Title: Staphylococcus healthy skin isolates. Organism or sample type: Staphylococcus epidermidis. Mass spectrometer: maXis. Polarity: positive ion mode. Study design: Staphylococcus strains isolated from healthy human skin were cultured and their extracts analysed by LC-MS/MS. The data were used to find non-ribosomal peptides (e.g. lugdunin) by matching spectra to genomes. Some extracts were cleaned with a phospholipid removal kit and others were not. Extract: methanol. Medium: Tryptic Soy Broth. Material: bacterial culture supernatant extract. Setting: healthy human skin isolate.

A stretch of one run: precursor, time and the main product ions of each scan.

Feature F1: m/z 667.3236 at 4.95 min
#MZ;height
116.0663;0.05
167.0573;0.08
185.0687;0.06
264.1132;0.54
265.1147;0.14
292.1069;1.00
293.1104;0.34
294.1092;0.04

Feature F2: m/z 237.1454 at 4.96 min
#MZ;height
97.1005;0.68
152.1581;0.24
213.9370;0.47
219.1305;1.00

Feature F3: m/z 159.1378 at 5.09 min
#MZ;height
89.0621;0.21
98.0967;0.10
103.0770;0.06
140.0961;0.11
141.1347;0.11
159.1407;1.00

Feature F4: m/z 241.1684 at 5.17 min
#MZ;height
135.0876;0.09
181.1202;0.05
187.0827;0.08
197.1207;0.09
197.1379;0.08
197.2001;0.10
205.1910;0.06
214.1006;0.09
226.1370;0.10
241.1684;1.00

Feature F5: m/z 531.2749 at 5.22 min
#MZ;height
118.0891;0.06
119.0852;1.00
120.0878;0.13
199.1105;0.06
223.1350;0.04
229.1544;0.07
263.1248;0.18
264.1268;0.06
397.1885;0.09
411.1835;0.05
415.2099;0.10
488.2655;0.04
531.2671;0.22

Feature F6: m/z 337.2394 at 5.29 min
#MZ;height
189.1134;0.33
225.2273;0.09
244.1294;0.19
250.0851;0.21
289.0912;0.24
314.1080;0.19
320.1954;0.22
335.1904;0.15
337.2383;1.00

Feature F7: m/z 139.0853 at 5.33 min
#MZ;height
121.0797;0.37
139.0858;1.00

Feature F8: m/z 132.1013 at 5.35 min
#MZ;height
86.0970;0.40
87.0911;0.09
132.1036;1.00

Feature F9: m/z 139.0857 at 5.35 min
#MZ;height
91.0341;0.15
94.0641;0.12
97.0553;0.13
139.0835;1.00

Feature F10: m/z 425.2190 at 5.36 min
#MZ;height
123.1140;0.17
129.0550;0.20
168.0648;0.29
185.0672;0.22
195.0494;0.17
212.0563;0.16
212.0874;0.25
213.0614;0.19
232.1424;0.18
248.1202;0.26
250.1220;0.17
266.1284;1.00
269.0105;0.19
280.1426;0.90
294.1376;0.20
308.1386;0.42
309.1189;0.15
388.0168;0.18

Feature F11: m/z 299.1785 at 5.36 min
#MZ;height
91.0542;0.62
139.1486;0.91
189.1675;0.50
239.0866;0.65
244.2127;0.53
257.1243;0.21
257.2482;1.00
268.7644;0.47
275.2528;1.00
279.0405;0.36
279.2792;0.27
282.0778;0.50

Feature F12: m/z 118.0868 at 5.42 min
#MZ;height
117.9519;0.14
118.0568;0.08
118.0877;1.00
118.1386;0.06

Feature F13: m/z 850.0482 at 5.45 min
#MZ;height
169.1316;0.26
257.1261;0.21
293.1338;0.29
317.9109;0.25
319.9257;0.23
348.9970;0.23
359.8607;0.23
401.9257;0.28
403.8793;0.22
472.9906;0.25
482.9698;0.31
651.2672;0.23
693.9955;0.24
807.9803;0.59
808.0109;1.00
808.1251;0.22
809.0200;0.35
850.0547;0.74

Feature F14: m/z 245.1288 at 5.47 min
#MZ;height
121.0820;0.13
124.0894;0.11
125.0927;0.16
137.0612;0.17
154.0555;0.15
158.0279;0.05
181.0990;0.09
226.1848;0.07
227.8792;0.03
245.1314;1.00

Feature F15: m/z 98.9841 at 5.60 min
#MZ;height
98.9841;1.00

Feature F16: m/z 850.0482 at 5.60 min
#MZ;height
166.0907;0.19
246.9229;0.19
297.0732;0.18
309.0092;0.19
325.9582;0.17
328.9608;0.35
363.1707;0.16
383.1917;0.19
412.8525;0.18
675.9410;0.23
675.9809;0.18
677.9732;0.17
693.3735;0.20
807.8522;0.17
808.0115;1.00
808.9916;0.28
809.0685;0.17
850.0358;0.26

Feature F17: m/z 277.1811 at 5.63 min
#MZ;height
80.9467;0.14
139.0950;0.07
146.0950;0.19
149.0257;0.18
159.0702;0.18
160.9587;0.04
165.0442;0.20
165.0618;0.21
203.0923;0.18
205.0940;0.09
213.1482;0.17
221.1143;1.00
225.0714;0.07
231.1152;0.10
237.1078;0.26
255.1297;0.14

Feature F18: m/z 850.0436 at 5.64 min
#MZ;height
104.0547;0.23
229.1522;0.36
245.9375;0.18
279.9293;0.18
320.9296;0.18
328.9233;0.15
343.1615;0.16
347.1834;0.18
365.9122;0.15
422.0554;0.18
445.2622;0.16
455.3859;0.15
501.0036;0.16
522.8545;0.14
586.2523;0.15
694.1273;0.15
808.0070;1.00
827.2412;0.16

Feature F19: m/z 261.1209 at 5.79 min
#MZ;height
164.9252;0.29
184.1048;0.16
211.1320;0.22
261.1209;1.00

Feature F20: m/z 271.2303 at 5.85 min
#MZ;height
95.0719;0.17
121.1071;0.11
123.1119;0.10
153.0923;0.13
189.0632;0.19
191.0816;0.27
192.0834;0.14
211.8860;0.13
225.1487;0.12
228.1271;0.14
235.2058;0.26
239.0733;0.10
253.2180;0.47
253.9304;0.09
255.1399;0.07
271.2307;1.00

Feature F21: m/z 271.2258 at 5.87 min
#MZ;height
151.1139;0.76
179.1448;0.87
197.1250;0.98
219.9669;1.00
253.2156;0.84
254.2223;0.84

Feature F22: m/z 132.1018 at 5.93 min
#MZ;height
86.0951;0.89
132.1014;1.00

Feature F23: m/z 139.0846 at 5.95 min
#MZ;height
97.0660;1.00
98.9816;0.63
109.0648;0.56
134.9941;0.29

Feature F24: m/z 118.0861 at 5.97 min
#MZ;height
112.1222;0.04
118.0858;1.00

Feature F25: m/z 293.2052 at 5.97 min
#MZ;height
139.1116;0.22
161.0755;0.40
161.1013;0.56
173.1587;0.16
175.0808;0.18
191.1448;0.23
221.1157;1.00
233.1072;0.13
235.1583;0.21
249.1890;0.21
250.1859;0.26
256.8726;0.14
270.9953;0.12
273.0250;0.15
275.0136;0.06
277.1763;0.88
278.1790;0.21
293.2042;0.88

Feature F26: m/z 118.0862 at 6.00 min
#MZ;height
91.0544;0.14
107.9431;0.10
118.0862;1.00

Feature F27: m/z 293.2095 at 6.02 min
#MZ;height
101.0431;0.22
161.0014;0.12
233.0759;0.08
233.1293;0.15
237.1103;0.14
291.1973;0.15
293.2062;1.00

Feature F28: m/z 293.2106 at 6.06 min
#MZ;height
219.1175;0.95
233.1183;0.66
238.2626;0.31
273.2091;0.78
277.2150;1.00

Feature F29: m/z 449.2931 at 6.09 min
#MZ;height
164.9333;0.96
219.0702;0.81
223.0639;0.76
251.1464;0.85
282.8435;0.57
310.2055;0.89
317.1623;1.00
317.2055;0.61
324.9742;0.76
387.2408;0.81
404.1843;0.74
414.9904;0.91
416.2632;0.96
426.3859;0.33

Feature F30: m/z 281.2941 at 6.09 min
#MZ;height
109.0618;0.11
164.9352;0.10
247.1323;0.09
257.0614;0.10
263.1466;0.06
264.2312;0.12
281.2939;1.00
